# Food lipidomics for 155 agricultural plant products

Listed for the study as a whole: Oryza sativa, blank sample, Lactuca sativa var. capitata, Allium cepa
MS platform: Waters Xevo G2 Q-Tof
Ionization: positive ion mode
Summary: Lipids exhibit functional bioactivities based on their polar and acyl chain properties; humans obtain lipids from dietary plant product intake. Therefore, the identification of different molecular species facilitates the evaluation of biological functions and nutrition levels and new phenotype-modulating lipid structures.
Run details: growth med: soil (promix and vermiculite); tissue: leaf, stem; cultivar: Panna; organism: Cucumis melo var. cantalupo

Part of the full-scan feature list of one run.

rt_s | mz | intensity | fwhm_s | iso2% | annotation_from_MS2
146 | 524.373 | 1.9e3 | 7 | - |
146 | 784.476 | 4.0e3 | 4 | - |
150 | 313.275 | 3.0e3 | 7 | - |
150 | 696.483 | 2.0e3 | 4 | - |
151 | 313.271 | 3.7e3 | 8 | - |
151 | 748.470 | 2.5e3 | 7 | - |
152 | 181.123 | 4.5e3 | 9 | - |
152 | 654.439 | 1.9e3 | 7 | - |
153 | 583.412 | 4.2e4 | 9 | 13 | C40H55O3+
153 | 1157.666 | 1.9e4 | 6 | - |
155 | 601.422 | 1.6e5 | 8 | 8 | C40H57O4+
155 | 600.415 | 8.9e4 | 14 | - |
155 | 565.402 | 1.5e4 | 8 | - |
155 | 617.418 | 4.3e3 | 11 | - |
156 | 599.409 | 8.3e3 | 9 | - |
156 | 828.535 | 3.2e3 | 5 | - |
156 | 1077.885 | 2.8e3 | 4 | - |
156 | 1078.215 | 2.2e3 | 5 | - |
157 | 824.547 | 5.8e3 | 9 | - |
157 | 357.300 | 3.5e3 | 6 | - |
158 | 820.545 | 1.2e4 | 7 | - |
158 | 419.780 | 5.2e3 | 7 | - |
158 | 840.546 | 5.1e3 | 6 | 19 |
158 | 786.487 | 4.1e3 | 5 | - |
160 | 282.221 | 3.3e4 | 4 | - |
161 | 1072.550 | 5.8e3 | 4 | - |
163 | 601.422 | 4.1e5 | 4 | 10 | C40H57O4+
163 | 228.196 | 6.6e3 | 3 | - |
163 | 491.352 | 3.0e3 | 5 | - |
163 | 221.153 | 2.1e3 | 6 | - |
165 | 986.603 | 1.5e4 | 5 | - |
165 | 970.604 | 4.1e3 | 5 | - |
167 | 804.539 | 5.8e3 | 9 | - |
167 | 762.490 | 1.6e4 | 5 | - |
167 | 810.526 | 3.7e3 | 6 | 19 |
169 | 284.294 | 2.4e4 | 5 | - |
171 | 822.560 | 1.2e4 | 11 | 16 |
172 | 421.289 | 2.3e3 | 7 | - |
172 | 228.196 | 4.9e3 | 7 | - |
172 | 432.788 | 2.9e3 | 7 | - |
174 | 848.578 | 3.0e4 | 7 | 15 |
174 | 433.796 | 8.8e3 | 7 | - |
174 | 441.790 | 4.4e3 | 6 | - |
174 | 184.073 | 1.9e3 | 13 | - |
175 | 806.534 | 2.6e4 | 9 | - |
175 | 412.773 | 3.7e3 | 6 | - |
177 | 776.498 | 2.9e3 | 11 | - |
177 | 410.775 | 2.9e3 | 11 | - |
177 | 310.310 | 2.5e3 | 9 | - |
178 | 824.551 | 1.1e5 | 7 | 16 |
178 | 829.504 | 7.6e3 | 7 | - |
178 | 865.580 | 3.0e3 | 7 | - |
178 | 814.531 | 2.8e3 | 10 | - |
178 | 794.532 | 2.6e3 | 11 | - |
180 | 808.555 | 2.7e4 | 6 | - |
180 | 773.518 | 2.5e4 | 5 | 12 |
180 | 611.465 | 2.1e4 | 5 | 2 |
180 | 789.515 | 1.0e4 | 6 | - |
180 | 627.462 | 4.4e3 | 6 | - |
180 | 609.450 | 2.8e3 | 7 | - |
180 | 811.498 | 2.7e3 | 8 | - |
182 | 813.504 | 2.2e3 | 18 | - |
183 | 600.416 | 4.5e4 | 7 | - |
184 | 850.594 | 1.9e4 | 7 | 14 |
184 | 434.802 | 7.6e3 | 7 | - |
184 | 442.800 | 3.8e3 | 5 | - |
185 | 421.779 | 4.3e3 | 5 | - |
185 | 413.780 | 4.3e3 | 6 | - |
185 | 414.288 | 1.8e3 | 8 | - |
187 | 450.358 | 2.3e3 | 11 | - |
189 | 585.427 | 1.4e5 | 8 | 9 | C40H57O3+
189 | 567.418 | 6.7e4 | 8 | 10 | C40H55O2+
189 | 391.283 | 5.7e4 | 9 | - |
189 | 584.420 | 4.0e4 | 9 | - |
189 | 592.456 | 1.8e4 | 14 | - |
189 | 149.023 | 1.4e4 | 9 | - |
189 | 395.367 | 9.5e3 | 14 | - |
189 | 181.122 | 8.7e3 | 10 | - |
189 | 575.429 | 8.7e3 | 12 | - |
189 | 167.034 | 7.7e3 | 9 | - |
189 | 279.159 | 7.2e3 | 9 | - |
189 | 736.488 | 4.4e3 | 6 | - |
189 | 788.542 | 3.7e3 | 10 | - |
189 | 411.784 | 2.1e3 | 15 | - |
189 | 209.081 | 2.1e3 | 9 | - |
189 | 549.413 | 2.0e3 | 14 | - |
191 | 424.791 | 4.7e3 | 12 | - |
191 | 371.313 | 3.9e3 | 16 | - |
193 | 856.523 | 1.8e5 | 6 | - | C45H78NO12S+
193 | 826.593 | 5.4e4 | 6 | 5 |
193 | 430.801 | 1.5e4 | 10 | - |
193 | 422.804 | 1.1e4 | 10 | - |
193 | 796.546 | 2.3e3 | 15 | - |
193 | 829.524 | 2.2e3 | 6 | - |
195 | 784.548 | 1.1e5 | 8 | 13 |
195 | 409.779 | 1.3e4 | 8 | - |
195 | 401.780 | 9.7e3 | 9 | - |
195 | 339.270 | 9.2e3 | 8 | - |
195 | 661.539 | 2.9e3 | 6 | - |
197 | 790.553 | 2.4e3 | 7 | - |
199 | 802.567 | 3.8e3 | 13 | - |
200 | 750.505 | 1.4e4 | 9 | - | PC 34:6, C42H72NO8P [M+H]+
200 | 739.511 | 4.6e3 | 5 | - |
200 | 425.801 | 3.9e3 | 5 | - |
200 | 772.551 | 2.0e3 | 21 | - |
200 | 599.425 | 1.9e3 | 7 | - |
202 | 338.341 | 5.0e4 | 7 | - |
202 | 577.446 | 1.7e4 | 7 | - |
202 | 595.474 | 1.4e4 | 7 | 21 |
202 | 808.543 | 9.5e3 | 9 | - |
202 | 810.560 | 3.7e3 | 21 | - |
202 | 798.565 | 3.0e3 | 11 | - |
202 | 404.775 | 2.5e3 | 9 | - |
204 | 858.537 | 2.8e4 | 8 | - |
204 | 755.520 | 4.2e3 | 10 | - |
204 | 952.599 | 3.7e3 | 8 | - |
204 | 756.542 | 2.1e3 | 9 | - |
208 | 551.422 | 5.3e5 | 8 | 10 |
208 | 568.426 | 7.9e4 | 8 | - |
208 | 569.431 | 6.9e4 | 8 | - |
208 | 533.412 | 1.1e4 | 6 | - |
208 | 345.256 | 6.9e3 | 6 | - |
208 | 413.795 | 4.3e3 | 10 | - |
208 | 175.149 | 4.3e3 | 8 | - |
208 | 419.318 | 3.2e3 | 21 | - |
208 | 549.408 | 2.3e3 | 11 | - |
208 | 414.303 | 1.9e3 | 15 | - |
208 | 392.776 | 1.8e3 | 10 | - |
211 | 834.536 | 2.0e5 | 9 | - |
211 | 764.527 | 6.0e4 | 11 | - |
211 | 725.494 | 1.7e4 | 6 | - |
211 | 837.545 | 1.1e4 | 15 | - |
211 | 740.520 | 5.1e3 | 17 | - |
211 | 614.424 | 4.7e3 | 11 | - |
211 | 550.413 | 3.5e3 | 11 | - |
211 | 596.472 | 3.3e3 | 11 | - |
211 | 854.622 | 2.2e3 | 13 | - |
213 | 955.615 | 8.9e5 | 13 | - |
213 | 613.480 | 5.3e4 | 13 | - |
213 | 958.621 | 1.4e4 | 6 | - |
213 | 752.520 | 1.1e4 | 9 | - |
213 | 776.533 | 9.4e3 | 6 | - |
215 | 760.510 | 1.1e5 | 6 | - |
215 | 571.470 | 5.5e4 | 6 | - |
215 | 1521.017 | 2.8e4 | 6 | - |
215 | 744.487 | 2.1e4 | 6 | - |
215 | 1484.999 | 3.3e3 | 6 | - |
217 | 778.535 | 1.5e6 | 8 | 13 | PC 36:6, C44H76NO8P [M+H]+
217 | 930.612 | 5.4e4 | 6 | - |
217 | 1556.077 | 3.2e4 | 17 | - |
217 | 1523.027 | 1.6e4 | 8 | 25 |
217 | 1559.080 | 4.6e3 | 6 | - |
217 | 810.541 | 2.9e3 | 13 | - |
219 | 573.485 | 4.3e4 | 15 | - |
219 | 728.520 | 3.1e4 | 11 | - | PC 32:3, C40H74NO8P [M+H]+
219 | 738.495 | 1.4e4 | 11 | - |
219 | 1471.990 | 3.6e3 | 8 | - |
221 | 762.525 | 7.4e4 | 13 | - | PG 34:3, C40H73O10P [M+NH4]+
221 | 726.504 | 4.8e4 | 9 | - | PC 32:4, C40H72NO8P [M+H]+
221 | 766.542 | 4.5e4 | 7 | 17 |
221 | 745.499 | 3.4e4 | 9 | 11 | C40H73O10P [M+H]+
221 | 790.545 | 9.8e3 | 11 | - |
221 | 597.485 | 7.1e3 | 9 | - |
221 | 838.557 | 4.3e3 | 6 | - |
221 | 710.478 | 3.5e3 | 11 | - |
221 | 822.565 | 2.0e3 | 13 | - |
223 | 551.422 | 7.7e4 | 9 | 8 |
223 | 754.535 | 7.1e4 | 9 | - |
223 | 568.426 | 2.9e4 | 9 | - |
223 | 712.492 | 5.7e3 | 9 | - |
223 | 701.491 | 3.9e3 | 7 | - |
223 | 424.788 | 2.0e3 | 24 | - |
226 | 1526.055 | 2.4e3 | 15 | - |
228 | 792.560 | 3.1e6 | 9 | 15 |
228 | 780.552 | 7.5e5 | 9 | - | C44H78NO8P [M+H]+
228 | 613.481 | 3.3e5 | 11 | 10 | C39H64O5 [M+H]+
228 | 775.533 | 3.7e4 | 9 | - |
228 | 335.257 | 2.7e4 | 9 | - |
228 | 595.471 | 1.8e4 | 13 | - |
228 | 835.601 | 2.7e3 | 9 | - |
230 | 812.555 | 3.3e4 | 9 | - |
230 | 1513.039 | 3.1e4 | 9 | 45 |
230 | 1465.028 | 2.8e4 | 6 | 37 |
230 | 1478.043 | 1.2e4 | 6 | - |
230 | 743.537 | 6.8e3 | 22 | - |
230 | 1519.063 | 4.7e3 | 17 | - |
230 | 784.563 | 4.5e3 | 15 | - |
230 | 1476.015 | 4.4e3 | 11 | - |
230 | 864.577 | 3.4e3 | 9 | - |
230 | 427.374 | 2.0e3 | 15 | - |
230 | 1561.101 | 1.8e3 | 20 | - |
230 | 1475.034 | 1.8e3 | 9 | - |
232 | 932.629 | 7.0e5 | 6 | - |
232 | 934.635 | 1.1e5 | 6 | - |
232 | 549.486 | 1.0e5 | 6 | - |
232 | 721.500 | 5.7e4 | 6 | - |
232 | 702.505 | 4.5e4 | 9 | 8 |
232 | 730.536 | 1.7e4 | 9 | - |
232 | 728.521 | 1.6e4 | 9 | - |
232 | 1501.051 | 1.5e4 | 9 | - |
232 | 1459.013 | 1.1e4 | 15 | - |
232 | 753.549 | 1.0e4 | 6 | - |
232 | 685.479 | 7.3e3 | 9 | - |
232 | 688.492 | 4.0e3 | 13 | - |
232 | 1461.051 | 3.3e3 | 13 | - |
232 | 599.501 | 3.3e3 | 13 | - |
232 | 711.493 | 2.6e3 | 18 | - |
232 | 780.379 | 1.9e3 | 17 | - |
234 | 958.645 | 3.9e4 | 7 | - |
234 | 429.372 | 2.4e4 | 9 | - |
234 | 770.568 | 2.2e4 | 9 | - |
234 | 589.482 | 2.0e4 | 15 | - |
234 | 806.568 | 1.9e4 | 9 | - |
234 | 1489.055 | 3.5e3 | 7 | - |
234 | 700.562 | 3.4e3 | 9 | - |
236 | 764.541 | 7.8e4 | 9 | - | PG 34:2, C40H75O10P [M+NH4]+
236 | 575.502 | 5.7e4 | 9 | - |
236 | 747.516 | 4.1e4 | 9 | 10 |
236 | 1503.063 | 3.8e4 | 7 | - |
236 | 1514.111 | 3.3e4 | 9 | - |
236 | 1481.073 | 8.5e3 | 7 | - |
236 | 1537.100 | 6.3e3 | 9 | - |
236 | 1441.028 | 5.0e3 | 13 | - |
236 | 1507.086 | 2.9e3 | 11 | - |
236 | 1495.040 | 2.7e3 | 11 | - |
236 | 1511.064 | 2.6e3 | 13 | - |
236 | 1529.084 | 2.4e3 | 15 | - |
239 | 756.552 | 2.1e6 | 9 | - | PC 34:3, C42H78NO8P [M+H]+
239 | 714.505 | 7.4e5 | 7 | 11 | PE 34:3, C39H72NO8P [M+H]+
239 | 1428.010 | 8.1e4 | 11 | - |
239 | 551.502 | 4.2e4 | 13 | - |
239 | 1472.064 | 2.9e4 | 7 | - |
239 | 723.514 | 2.0e4 | 11 | - |
239 | 1540.129 | 1.4e4 | 13 | - |
239 | 814.606 | 5.0e3 | 11 | - |
239 | 1462.026 | 3.9e3 | 11 | - |
239 | 757.429 | 3.7e3 | 13 | - |
241 | 782.567 | 8.7e5 | 11 | 14 |
241 | 794.576 | 1.9e5 | 7 | 15 |
241 | 1496.072 | 3.3e4 | 9 | - |
241 | 1538.114 | 2.8e4 | 9 | - |
241 | 1498.081 | 1.6e4 | 6 | - |
241 | 744.550 | 1.4e4 | 11 | - |
241 | 578.521 | 1.3e4 | 6 | - |
241 | 1491.054 | 1.2e4 | 7 | 42 |
241 | 1564.132 | 1.1e4 | 6 | 41 |
241 | 1463.037 | 1.0e4 | 9 | - |
241 | 1499.074 | 5.5e3 | 20 | - |
241 | 1505.079 | 4.8e3 | 13 | - |
243 | 740.522 | 1.1e5 | 13 | - | PE 36:4, C41H74NO8P [M+H]+
243 | 704.521 | 3.9e4 | 8 | - |
243 | 742.533 | 1.7e4 | 24 | - |
243 | 1469.060 | 1.4e4 | 8 | - |
243 | 1443.043 | 1.0e4 | 11 | 44 |
243 | 946.646 | 6.5e3 | 11 | - |
243 | 1522.084 | 6.1e3 | 8 | - |
243 | 840.624 | 5.1e3 | 6 | - |
243 | 1531.103 | 4.6e3 | 8 | - |
243 | 1524.094 | 2.3e3 | 8 | - |
243 | 603.521 | 2.3e3 | 6 | - |
245 | 934.646 | 3.3e4 | 6 | - |
245 | 732.552 | 3.2e4 | 9 | 13 |
245 | 826.595 | 2.7e3 | 13 | - |
247 | 808.584 | 4.4e4 | 13 | - |
247 | 810.589 | 6.8e3 | 7 | - |
247 | 690.506 | 5.8e3 | 11 | - |
247 | 322.268 | 4.8e3 | 7 | - |
247 | 413.801 | 2.8e3 | 11 | - |
247 | 903.557 | 2.2e3 | 11 | - |
249 | 770.575 | 3.0e5 | 7 | 14 |
249 | 1516.135 | 6.0e4 | 11 | - |
249 | 591.497 | 4.1e4 | 7 | - |
249 | 1518.142 | 2.4e4 | 13 | - |
249 | 1514.116 | 1.0e4 | 9 | - |
249 | 753.550 | 5.4e3 | 7 | - |
249 | 913.681 | 5.3e3 | 7 | - |
249 | 1523.109 | 5.0e3 | 20 | - |
249 | 1525.120 | 4.0e3 | 9 | - |
249 | 1446.059 | 3.1e3 | 13 | - |
249 | 601.521 | 2.0e3 | 13 | - |
252 | 758.569 | 1.8e6 | 9 | 11 | PC 34:2, C42H80NO8P [M+H]+
252 | 1474.094 | 6.4e4 | 7 | 39 |
252 | 1432.046 | 6.3e4 | 11 | - |
252 | 730.538 | 9.6e3 | 13 | - |
252 | 1507.104 | 9.1e3 | 7 | - |
252 | 816.624 | 9.0e3 | 15 | - |
252 | 1471.081 | 6.6e3 | 9 | - |
252 | 1540.144 | 3.0e3 | 15 | - |
254 | 716.523 | 6.1e5 | 9 | 11 | PE 34:2, C39H74NO8P [M+H]+
254 | 796.594 | 9.7e4 | 9 | 15 |
254 | 577.519 | 4.6e4 | 9 | - |
254 | 766.559 | 4.5e4 | 19 | - |
254 | 960.665 | 4.3e4 | 9 | 20 |
254 | 749.534 | 2.5e4 | 9 | - |
254 | 910.650 | 1.8e4 | 6 | - |
254 | 1465.055 | 1.3e4 | 7 | - |
254 | 1495.089 | 6.2e3 | 9 | - |
254 | 912.656 | 3.4e3 | 6 | - |
254 | 1473.089 | 1.9e3 | 17 | - |
254 | 1537.131 | 1.8e3 | 15 | - |
256 | 951.587 | 1.4e4 | 11 | - |
256 | 1542.151 | 8.6e3 | 10 | 48 |
256 | 1500.105 | 7.1e3 | 10 | 34 |
256 | 746.571 | 6.6e3 | 10 | - |
256 | 707.544 | 3.0e3 | 8 | - |
256 | 792.576 | 2.0e3 | 10 | - |
256 | 1458.068 | 1.9e3 | 15 | - |
256 | 905.519 | 1.9e3 | 8 | - |
258 | 579.536 | 4.5e4 | 6 | - |
258 | 751.551 | 2.4e4 | 6 | - |
258 | 562.496 | 1.9e4 | 6 | - |
258 | 923.519 | 3.7e3 | 15 | - |
260 | 630.511 | 8.2e4 | 8 | - | DG 36:6, C39H64O5 [M+NH4]+
260 | 769.571 | 1.2e4 | 10 | - |
262 | 784.586 | 5.4e5 | 13 | 14 |
262 | 430.380 | 7.8e4 | 13 | - |
262 | 742.539 | 7.7e4 | 9 | - | PE 36:3, C41H76NO8P [M+H]+
262 | 429.373 | 3.1e4 | 11 | - |
262 | 1568.171 | 6.6e3 | 6 | - |
262 | 842.641 | 5.4e3 | 8 | - |
262 | 788.608 | 2.6e3 | 7 | - |
262 | 785.484 | 1.9e3 | 15 | - |
264 | 772.590 | 5.3e4 | 9 | 15 | C43H83NO8P+
264 | 810.603 | 3.3e4 | 9 | 19 | PC 38:4, C46H84NO8P [M+H]+
264 | 734.569 | 2.2e4 | 9 | 11 |
267 | 962.679 | 8.4e3 | 9 | - |
267 | 536.166 | 5.6e3 | 9 | - |
267 | 606.512 | 2.4e3 | 9 | - |
269 | 760.583 | 1.6e5 | 17 | 12 | PC 34:1, C42H82NO8P [M+H]+
269 | 718.537 | 1.4e4 | 10 | - | PE 34:1, C39H76NO8P [M+H]+
271 | 907.521 | 5.9e5 | 8 | 38 |
271 | 906.514 | 1.2e4 | 8 | - |
271 | 569.433 | 4.5e3 | 16 | - |
271 | 568.426 | 3.2e3 | 10 | - |
274 | 632.524 | 1.2e5 | 8 | 11 | DG 36:5, C39H66O5 [M+NH4]+
274 | 798.607 | 2.3e4 | 12 | 12 |
274 | 615.498 | 1.1e4 | 14 | - |
274 | 896.676 | 3.7e3 | 8 | - |
274 | 660.554 | 3.0e3 | 7 | - |
274 | 619.531 | 2.1e3 | 8 | - |
276 | 744.553 | 3.7e4 | 6 | 13 |
276 | 748.593 | 3.9e3 | 8 | - |
279 | 786.599 | 3.0e5 | 9 | 14 | C44H85NO8P+
279 | 824.627 | 3.8e3 | 6 | - |
279 | 844.647 | 3.6e3 | 13 | - |
279 | 597.487 | 2.8e3 | 11 | - |
280 | 844.659 | 2.9e3 | 13 | - |
280 | 808.582 | 2.7e3 | 6 | - |
282 | 774.603 | 5.7e3 | 15 | - |
284 | 569.435 | 3.6e3 | 11 | - |
285 | 907.524 | 1.1e5 | 7 | 42 |
285 | 777.621 | 8.8e3 | 11 | - |
285 | 905.578 | 6.9e3 | 5 | - |
285 | 568.428 | 3.7e3 | 9 | - |
285 | 906.527 | 3.3e3 | 6 | - |
287 | 608.524 | 2.8e5 | 6 | 10 |
287 | 591.499 | 3.6e4 | 9 | - |
287 | 770.571 | 1.2e4 | 16 | - |
287 | 678.567 | 2.7e3 | 11 | - |
287 | 623.539 | 2.3e3 | 9 | - |
289 | 816.657 | 3.8e4 | 9 | - |
289 | 650.571 | 1.2e4 | 9 | - |
289 | 770.565 | 1.2e4 | 16 | - |
289 | 800.625 | 5.2e3 | 9 | - |
292 | 634.540 | 5.9e4 | 8 | 16 |
292 | 812.616 | 2.7e4 | 14 | - | PC 38:3, C46H86NO8P [M+H]+
292 | 511.491 | 1.2e4 | 7 | - |
292 | 573.488 | 9.6e3 | 11 | - |
294 | 617.515 | 4.7e3 | 10 | - |
294 | 676.586 | 4.0e3 | 8 | - |
294 | 639.495 | 2.6e3 | 8 | - |
296 | 610.184 | 1.9e4 | 8 | - |
296 | 451.357 | 8.3e3 | 13 | - |
296 | 599.501 | 4.3e3 | 9 | - |
298 | 891.527 | 1.9e4 | 6 | - |
298 | 893.531 | 6.1e3 | 4 | - |
298 | 890.520 | 3.5e3 | 5 | - |
298 | 903.561 | 3.3e3 | 9 | 26 |
299 | 788.616 | 2.7e4 | 12 | 19 | PC 36:1, C44H86NO8P [M+H]+
299 | 798.645 | 5.9e3 | 5 | - |
299 | 660.557 | 2.0e3 | 5 | - |
301 | 463.415 | 1.1e4 | 5 | - |
301 | 429.372 | 8.1e3 | 10 | - |
302 | 830.673 | 1.7e4 | 5 | 15 |
304 | 663.453 | 4.9e4 | 7 | 11 |
304 | 680.479 | 1.3e4 | 7 | - | C42H67NO4P+
304 | 772.585 | 1.0e4 | 8 | 13 |
304 | 722.518 | 7.2e3 | 6 | - |
304 | 909.531 | 6.6e3 | 10 | 26 |
304 | 593.516 | 3.8e3 | 9 | - |
304 | 852.654 | 2.0e3 | 13 | - |
304 | 610.473 | 1.9e3 | 11 | - |
306 | 610.539 | 1.5e5 | 7 | - | DG 34:2, C37H68O5 [M+NH4]+
306 | 313.274 | 1.2e4 | 6 | - |
306 | 652.583 | 1.1e4 | 7 | - |
306 | 721.507 | 8.0e3 | 7 | - |
306 | 615.494 | 7.2e3 | 7 | - |
306 | 337.273 | 6.4e3 | 7 | - |
306 | 638.567 | 5.9e3 | 10 | - |
306 | 551.423 | 3.2e3 | 8 | - |
